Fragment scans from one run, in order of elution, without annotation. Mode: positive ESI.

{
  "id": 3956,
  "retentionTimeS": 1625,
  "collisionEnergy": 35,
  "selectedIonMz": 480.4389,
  "peaks": [[462.1006, 9999], [440.9458, 3720], [364.2054, 3076], [457.8640, 2492], [365.1294, 2088], [434.1060, 2054], [243.2306, 1870], [434.8135, 1784], [442.7133, 1531], [367.8434, 1317], [438.0606, 1315], [390.0201, 1205], [444.4142, 1205]]
}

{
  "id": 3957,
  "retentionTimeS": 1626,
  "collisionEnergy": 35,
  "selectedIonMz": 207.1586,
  "peaks": [[151.1101, 9999], [133.0164, 4931], [145.0288, 3835], [88.9901, 2086]]
}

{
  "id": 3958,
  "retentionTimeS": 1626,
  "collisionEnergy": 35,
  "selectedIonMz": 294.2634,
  "peaks": [[249.1181, 9999], [276.0545, 789], [252.9521, 586]]
}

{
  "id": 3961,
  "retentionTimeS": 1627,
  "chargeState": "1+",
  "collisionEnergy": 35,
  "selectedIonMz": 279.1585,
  "peaks": [[204.8737, 9999], [148.9672, 2450], [261.1967, 825], [237.9558, 613]]
}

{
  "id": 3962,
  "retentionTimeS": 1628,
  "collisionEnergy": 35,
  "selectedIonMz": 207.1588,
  "peaks": [[151.0487, 9999], [133.0750, 5829], [145.0840, 3571], [88.9805, 2344], [189.1392, 1380]]
}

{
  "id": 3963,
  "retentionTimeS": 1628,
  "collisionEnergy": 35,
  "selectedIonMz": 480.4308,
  "peaks": [[462.8567, 9999], [461.9914, 2710], [426.4767, 2394], [351.7224, 1975], [331.7897, 1479], [439.9261, 1225], [420.9858, 957], [373.0819, 784]]
}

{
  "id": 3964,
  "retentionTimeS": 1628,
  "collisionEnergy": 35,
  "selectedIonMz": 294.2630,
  "peaks": [[249.0787, 9999], [276.0646, 422]]
}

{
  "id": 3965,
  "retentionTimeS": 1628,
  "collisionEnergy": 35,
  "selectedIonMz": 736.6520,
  "peaks": [[727.4353, 9999], [563.9251, 3999], [722.8448, 3691], [698.9017, 3686]]
}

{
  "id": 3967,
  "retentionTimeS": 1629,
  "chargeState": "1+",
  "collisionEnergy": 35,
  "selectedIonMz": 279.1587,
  "peaks": [[204.7814, 9999], [149.0201, 2783], [237.8305, 549], [261.0117, 442], [166.9918, 433]]
}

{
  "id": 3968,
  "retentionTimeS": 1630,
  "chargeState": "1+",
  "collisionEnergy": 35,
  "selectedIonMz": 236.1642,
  "peaks": [[166.0175, 9999], [151.0157, 983]]
}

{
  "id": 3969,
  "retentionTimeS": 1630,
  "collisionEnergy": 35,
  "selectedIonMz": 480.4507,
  "peaks": [[451.6884, 9999], [466.8518, 6157], [401.0671, 5371], [434.0390, 5366], [455.9655, 3703], [465.7372, 3508], [367.9969, 3501], [432.0888, 3093], [352.1155, 2881], [454.8941, 2492], [463.0839, 2469]]
}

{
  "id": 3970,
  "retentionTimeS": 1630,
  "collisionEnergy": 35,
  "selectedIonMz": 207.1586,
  "peaks": [[151.0318, 9999], [132.9153, 4890], [144.9677, 2995], [88.9168, 2480], [189.0911, 1072]]
}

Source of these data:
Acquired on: LTQ-FT (Thermo Fisher Scientific)
This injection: blank or medium control
Title: LC-MS analysis of parsley
Repository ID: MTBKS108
